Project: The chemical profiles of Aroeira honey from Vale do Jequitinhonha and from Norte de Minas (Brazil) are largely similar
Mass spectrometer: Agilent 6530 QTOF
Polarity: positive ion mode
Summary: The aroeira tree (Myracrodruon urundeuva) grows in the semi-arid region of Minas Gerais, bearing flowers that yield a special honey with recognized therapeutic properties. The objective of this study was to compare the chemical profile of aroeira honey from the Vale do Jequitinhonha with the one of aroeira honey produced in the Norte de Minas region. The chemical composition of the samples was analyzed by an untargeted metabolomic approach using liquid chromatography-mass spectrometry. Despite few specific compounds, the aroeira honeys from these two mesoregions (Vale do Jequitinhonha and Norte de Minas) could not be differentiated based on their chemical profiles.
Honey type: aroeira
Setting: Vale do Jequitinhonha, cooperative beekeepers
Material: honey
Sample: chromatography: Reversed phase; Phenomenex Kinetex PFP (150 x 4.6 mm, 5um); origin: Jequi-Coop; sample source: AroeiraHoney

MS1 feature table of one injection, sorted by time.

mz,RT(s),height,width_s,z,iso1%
153.021,695,2.4e3,6,-,-
171.101,695,2.4e3,6,-,-
153.090,695,2.3e3,6,-,-
609.260,695,2.1e3,3,1,58
309.085,695,1.3e3,3,-,-
427.098,695,1.3e3,19,-,-
179.142,695,1.3e3,7,-,-
321.122,695,1.2e3,7,-,-
207.136,695,1.1e3,4,-,-
247.130,695,1.0e3,3,-,-
195.118,695,1.0e3,6,-,-
459.128,696,2.5e3,4,-,-
393.296,696,2.5e3,24,-,-
157.121,696,2.4e3,5,-,-
308.088,696,1.7e3,6,-,-
478.166,696,1.3e3,6,-,-
167.106,696,1.1e3,3,-,-
257.126,696,3.2e3,7,-,-
325.036,696,2.6e3,6,-,-
330.124,696,1.6e3,3,-,-
111.090,696,1.5e3,6,-,-
252.106,696,1.5e3,8,-,-
352.097,696,1.4e3,19,-,-
194.072,696,1.2e3,5,-,-
361.115,697,1.4e3,6,-,-
641.334,697,3.8e3,5,-,-
229.140,697,3.7e3,4,-,-
241.122,697,2.9e3,5,-,-
149.054,697,2.7e3,4,-,-
297.109,697,2.1e3,4,-,-
236.163,697,2.1e3,4,-,-
281.098,697,1.6e3,9,-,-
127.038,697,1.1e3,5,-,-
279.113,697,1.1e3,8,-,-
351.136,697,1.0e3,5,-,-
363.113,697,1.0e3,7,-,-
225.109,697,9.9e2,4,-,-
149.058,698,2.8e3,5,-,-
303.146,698,1.7e3,22,-,-
137.095,698,1.3e3,11,-,-
384.196,698,1.3e3,13,-,-
105.033,698,1.1e3,17,-,-
152.016,698,1.0e3,7,-,-
144.098,698,1.0e3,6,-,-
305.159,698,9.7e2,12,-,-
369.150,698,9.7e2,4,-,-
135.116,698,2.5e3,6,-,-
331.113,698,1.5e3,4,-,-
243.117,698,1.1e3,9,-,-
381.144,699,3.4e3,45,-,-
190.085,699,1.4e3,3,-,-
153.129,699,1.3e3,4,-,-
279.155,699,1.1e3,5,-,-
158.059,699,1.1e3,7,-,-
167.035,699,1.0e3,9,-,-
227.123,700,3.0e3,4,-,-
130.066,700,1.5e3,4,-,-
193.120,700,1.2e3,6,-,-
245.079,700,1.2e3,4,-,-
223.129,700,3.5e3,7,1,24
268.064,700,2.1e3,14,-,-
133.099,700,1.8e3,6,-,-
181.053,700,1.6e3,6,-,-
217.078,700,1.6e3,6,-,-
186.147,700,1.4e3,24,-,-
532.299,700,1.4e3,4,-,-
209.112,700,1.3e3,6,-,-
385.146,700,1.2e3,4,-,-
412.176,700,1.1e3,5,-,-
383.190,700,1.0e3,8,-,-
269.097,700,1.0e3,3,-,-
537.252,701,4.2e3,4,1,31
337.117,701,2.9e3,5,-,-
361.098,701,1.1e3,12,-,-
289.088,701,9.4e2,5,-,-
209.048,701,2.2e3,9,-,-
261.132,701,1.8e3,15,-,-
278.137,701,1.2e3,3,-,-
207.030,701,1.1e3,15,-,-
243.120,702,2.3e3,6,-,-
191.104,702,1.6e3,6,-,-
381.079,702,1.3e3,2,-,-
111.089,702,1.3e3,12,-,-
368.068,702,1.1e3,7,-,-
318.124,702,2.2e3,4,-,-
217.105,702,1.9e3,5,-,-
286.141,702,1.6e3,5,-,-
317.121,702,1.5e3,5,-,-
241.116,702,1.3e3,4,-,-
150.124,702,1.3e3,13,-,-
126.966,702,1.3e3,22,-,-
450.210,703,2.0e3,7,1,45
373.183,703,2.0e3,9,-,-
348.121,703,1.8e3,40,-,-
406.218,703,3.0e3,5,2,50
410.150,703,2.4e3,5,-,-
363.108,703,1.7e3,7,-,-
432.190,703,1.3e3,6,-,-
116.974,703,1.2e3,21,-,-
198.125,703,1.2e3,12,-,-
349.089,703,1.2e3,2,-,-
255.119,704,1.5e3,6,-,-
251.126,704,1.2e3,8,-,-
414.197,704,1.1e3,4,-,-
395.206,704,1.0e3,4,-,-
348.086,704,1.6e3,52,-,-
334.157,704,1.5e3,6,-,-
211.131,704,1.1e3,9,-,-
130.064,705,2.6e3,4,-,-
307.109,705,1.5e3,7,-,-
144.079,705,1.0e3,4,-,-
443.799,705,9.9e2,20,-,-
100.956,705,2.0e3,30,-,-
331.171,705,1.8e3,10,-,-
158.060,705,1.6e3,6,-,-
150.122,705,1.6e3,6,-,-
142.121,705,1.6e3,7,-,-
318.119,705,1.2e3,5,-,-
269.134,705,1.1e3,7,-,-
349.188,706,1.2e3,9,-,-
245.084,706,1.1e3,3,-,-
369.062,706,1.9e3,46,-,-
263.121,706,1.3e3,7,-,-
349.101,706,1.3e3,3,-,-
344.149,706,1.1e3,6,-,-
279.118,706,1.0e3,8,-,-
170.995,706,1.0e3,21,-,-
225.020,706,9.8e2,4,-,-
107.048,707,3.0e3,5,-,-
137.963,707,1.5e3,14,-,-
311.109,707,1.5e3,3,-,-
136.111,707,1.5e3,25,-,-
123.116,707,1.1e3,5,-,-
161.093,707,1.0e3,18,-,-
417.192,707,1.0e3,5,-,-
353.303,707,9.8e2,5,-,-
217.052,707,2.7e3,5,-,-
363.120,707,2.5e3,4,-,-
218.048,707,1.8e3,3,-,-
359.020,707,1.4e3,3,-,-
366.124,707,1.3e3,6,-,-
453.178,707,1.3e3,5,-,-
361.217,707,1.2e3,7,-,-
382.147,707,1.2e3,19,-,-
253.074,707,1.2e3,4,-,-
386.107,707,1.0e3,5,-,-
336.108,707,9.6e2,3,-,-
179.069,707,9.5e2,20,-,-
309.129,708,3.8e3,4,-,-
495.096,708,3.2e3,3,-,-
237.110,708,2.9e3,5,-,-
175.022,708,2.8e3,3,-,-
233.071,708,2.2e3,3,-,-
194.974,708,2.1e3,3,-,-
221.029,708,1.9e3,4,-,-
368.094,708,1.5e3,3,-,-
121.100,708,1.4e3,10,-,-
235.060,708,1.4e3,4,-,-
541.250,708,1.3e3,5,-,-
228.062,708,1.3e3,4,-,-
245.076,708,1.2e3,3,-,-
365.031,708,1.1e3,3,-,-
685.358,708,1.1e3,3,-,-
376.200,708,1.1e3,3,-,-
389.204,708,1.0e3,3,-,-
234.202,708,9.9e2,5,-,-
469.153,708,3.2e3,4,1,27
379.106,708,2.7e3,3,1,38
232.028,708,2.6e3,4,-,-
288.979,708,2.5e3,4,-,-
175.025,708,2.3e3,4,-,-
105.042,708,1.6e3,6,-,-
441.801,708,1.6e3,26,-,-
235.092,708,1.4e3,7,-,-
194.993,708,1.4e3,3,-,-
221.116,708,1.1e3,19,-,-
223.061,708,1.1e3,8,-,-
197.115,708,1.1e3,6,-,-
259.089,708,1.0e3,5,-,-
427.142,708,9.8e2,5,-,-
262.236,709,3.9e3,5,-,-
369.151,709,3.2e3,4,-,-
308.089,709,1.8e3,13,-,-
305.066,709,1.3e3,3,-,-
179.105,709,1.3e3,5,-,-
151.111,709,1.3e3,16,-,-
364.126,709,1.1e3,4,-,-
362.098,709,1.0e3,6,-,-
311.140,709,1.0e3,17,-,-
291.194,709,3.1e3,10,-,-
316.114,709,3.0e3,7,-,-
111.043,709,2.8e3,6,-,-
153.128,709,2.4e3,5,-,-
253.101,709,2.2e3,5,-,-
163.111,709,1.9e3,5,-,-
123.044,709,1.3e3,8,-,-
123.114,709,1.1e3,6,-,-
377.176,709,1.0e3,5,-,-
181.121,710,3.6e3,4,-,-
209.116,710,3.6e3,4,1,25
289.099,710,3.4e3,5,-,-
246.205,710,3.4e3,5,-,-
191.105,710,3.1e3,5,-,-
211.084,710,2.4e3,3,-,-
111.084,710,1.6e3,8,-,-
210.149,710,1.5e3,3,-,-
121.097,710,1.5e3,11,-,-
303.147,710,1.3e3,6,-,-
281.043,710,1.3e3,21,-,-
239.090,710,1.1e3,7,-,-
442.174,710,1.1e3,3,-,-
316.118,710,3.0e3,5,-,-
317.119,710,1.8e3,5,-,-
270.111,710,1.6e3,4,-,-
198.148,710,1.6e3,3,-,-
150.127,710,1.6e3,6,-,-
149.094,710,1.4e3,10,-,-
299.091,710,1.3e3,5,-,-
299.058,710,1.3e3,3,-,-
271.117,710,1.2e3,2,-,-
315.106,711,2.6e3,6,-,-
325.123,711,1.4e3,5,-,-
363.113,711,1.2e3,3,-,-
283.111,711,1.2e3,10,-,-
428.230,711,2.6e3,5,-,-
243.153,711,1.7e3,10,-,-
133.048,711,1.1e3,10,-,-
263.118,711,9.8e2,5,-,-
281.169,711,9.7e2,5,-,-
264.103,712,1.6e3,3,-,-
143.060,712,1.3e3,30,-,-
425.213,712,1.2e3,8,-,-
275.117,712,1.2e3,5,-,-
223.127,712,1.0e3,7,-,-
330.172,712,9.4e2,11,-,-
312.121,712,1.6e3,16,-,-
454.202,712,1.1e3,4,-,-
136.022,712,1.1e3,4,-,-
581.277,713,3.4e3,4,1,37
213.146,713,2.9e3,7,1,20
412.174,713,2.1e3,4,-,-
270.148,713,1.4e3,4,-,-
255.120,713,1.4e3,7,-,-
428.731,713,1.2e3,5,-,-
137.096,713,1.2e3,8,-,-
429.239,713,1.1e3,11,-,-
151.074,713,1.1e3,9,-,-
445.796,713,2.6e3,65,-,-
213.148,713,2.4e3,5,1,25
308.090,713,1.9e3,6,-,-
405.108,713,1.4e3,4,-,-
170.995,713,1.1e3,12,-,-
348.122,714,2.5e3,15,-,-
365.110,714,2.4e3,15,-,-
279.062,714,1.5e3,8,-,-
201.014,714,1.4e3,5,-,-
421.072,714,1.1e3,6,-,-
427.101,714,1.1e3,11,-,-
304.136,714,1.1e3,4,-,-
311.138,714,1.0e3,11,-,-
253.140,714,3.1e3,8,-,-
228.101,714,1.4e3,4,-,-
363.170,714,1.4e3,13,-,-
150.121,714,1.4e3,3,-,-
261.042,714,1.3e3,23,-,-
223.092,714,1.3e3,12,-,-
273.099,714,9.7e2,10,-,-
446.796,715,1.1e3,26,-,-
195.137,715,1.0e3,7,-,-
391.170,715,2.0e3,4,-,-
363.108,715,1.2e3,12,-,-
427.140,715,1.1e3,7,-,-
211.065,715,9.6e2,7,-,-
240.942,716,2.4e3,20,-,-
441.171,716,2.1e3,4,-,-
337.118,716,2.0e3,6,-,-
217.106,716,1.3e3,8,-,-
361.141,716,1.3e3,5,-,-
105.035,716,1.2e3,9,-,-
207.101,716,1.1e3,7,-,-
269.135,716,1.1e3,8,-,-
421.205,716,9.6e2,10,-,-
525.258,716,3.5e3,4,1,30
249.109,716,2.9e3,6,-,-
352.097,716,1.7e3,20,-,-
943.990,716,1.2e3,26,-,-
133.053,716,1.2e3,5,-,-
271.112,716,1.1e3,6,-,-
139.074,716,1.0e3,6,-,-
237.106,716,1.0e3,4,-,-
315.151,717,4.2e3,7,1,30
201.122,717,2.0e3,21,-,-
455.179,717,1.9e3,7,-,-
261.127,717,1.6e3,6,-,-
303.147,717,1.6e3,4,-,-
158.060,717,1.5e3,5,-,-
163.074,717,1.5e3,10,-,-
165.089,717,9.5e2,14,-,-
181.084,717,2.8e3,4,-,-
325.130,717,2.1e3,5,-,-
209.081,717,2.0e3,5,-,-
265.021,717,1.5e3,21,-,-
130.065,717,1.2e3,6,-,-
369.147,717,1.2e3,7,-,-
361.147,717,1.1e3,5,-,-
379.279,717,1.1e3,20,-,-
195.095,717,9.8e2,3,-,-
158.153,718,3.5e3,29,-,-
209.079,718,2.5e3,5,-,-
220.112,718,2.4e3,4,-,-
301.195,718,1.9e3,7,-,-
119.085,718,1.5e3,9,-,-
153.087,718,1.4e3,7,-,-
132.102,718,1.2e3,6,-,-
267.156,718,1.1e3,7,-,-
305.131,718,3.1e3,5,-,-
153.090,718,1.9e3,7,-,-
135.079,718,1.6e3,12,-,-
247.129,718,1.6e3,4,-,-
245.076,718,1.3e3,6,-,-
396.178,718,1.2e3,6,-,-
198.127,718,1.2e3,8,-,-
349.180,718,1.2e3,7,-,-
221.116,718,1.1e3,6,-,-
309.200,718,1.1e3,7,-,-
325.270,718,1.0e3,6,-,-
257.118,719,3.1e3,4,-,-
118.918,719,2.8e3,15,-,-
176.985,719,1.9e3,5,-,-
220.110,719,1.8e3,6,-,-
112.955,719,1.7e3,16,-,-
207.029,719,1.3e3,5,-,-
241.087,719,1.3e3,5,-,-
130.063,719,1.0e3,5,-,-
121.028,719,2.8e3,12,-,-
102.127,719,2.6e3,44,-,-
348.084,719,2.5e3,16,-,-
129.100,719,1.7e3,11,-,-
251.159,719,1.6e3,5,-,-
353.300,719,1.1e3,14,-,-
313.176,719,1.1e3,11,-,-
239.087,719,1.0e3,9,-,-
193.155,719,9.6e2,12,-,-
313.124,720,3.3e3,6,-,-
159.082,720,1.8e3,23,-,-
397.138,720,1.7e3,5,-,-
200.105,720,1.4e3,6,-,-
476.214,720,1.2e3,3,-,-
139.006,720,1.2e3,6,-,-
428.163,720,1.1e3,6,-,-
281.136,720,1.1e3,5,-,-
457.189,720,9.9e2,7,-,-
313.126,720,2.4e3,4,-,-
405.246,720,2.1e3,11,-,-
393.296,720,1.5e3,5,-,-
477.821,720,1.4e3,14,-,-
367.126,720,1.4e3,6,-,-
127.073,720,1.3e3,22,-,-
149.094,720,1.2e3,8,-,-
299.111,720,1.2e3,4,-,-
144.100,720,1.1e3,13,-,-
303.106,720,1.1e3,10,-,-
113.965,720,1.1e3,4,-,-
450.243,721,2.3e3,6,2,65
261.044,721,1.1e3,6,-,-
114.091,721,1.1e3,18,-,-
263.125,721,1.0e3,4,-,-
367.164,721,4.0e3,5,-,-
353.242,721,2.6e3,3,-,-
287.147,721,2.1e3,11,-,-
244.940,721,2.0e3,13,-,-
449.790,721,1.7e3,32,-,-
158.189,721,1.5e3,5,-,-
356.133,721,1.4e3,7,-,-
317.129,721,1.1e3,4,-,-
369.155,721,9.5e2,5,-,-
240.941,722,2.8e3,9,-,-
223.130,722,1.5e3,9,-,-
170.152,722,1.4e3,4,-,-
195.132,722,1.1e3,5,-,-
127.038,723,1.9e3,7,-,-
114.064,723,1.3e3,4,-,-
141.090,723,9.9e2,7,-,-
171.101,724,2.6e3,7,-,-
205.085,724,2.5e3,7,-,-
151.035,724,2.3e3,7,-,-
184.985,724,1.7e3,6,-,-
112.005,724,1.6e3,5,-,-
137.131,724,1.5e3,7,-,-
145.954,724,1.3e3,6,-,-
139.964,724,1.2e3,5,-,-
241.945,724,1.8e3,4,-,-
160.076,725,2.4e3,5,-,-
115.959,725,1.7e3,6,-,-
198.148,725,1.6e3,8,-,-
378.116,725,9.8e2,5,-,-
139.074,725,9.8e2,4,-,-
299.089,726,2.2e3,6,-,-
111.008,726,2.1e3,4,-,-
138.087,726,1.8e3,5,-,-
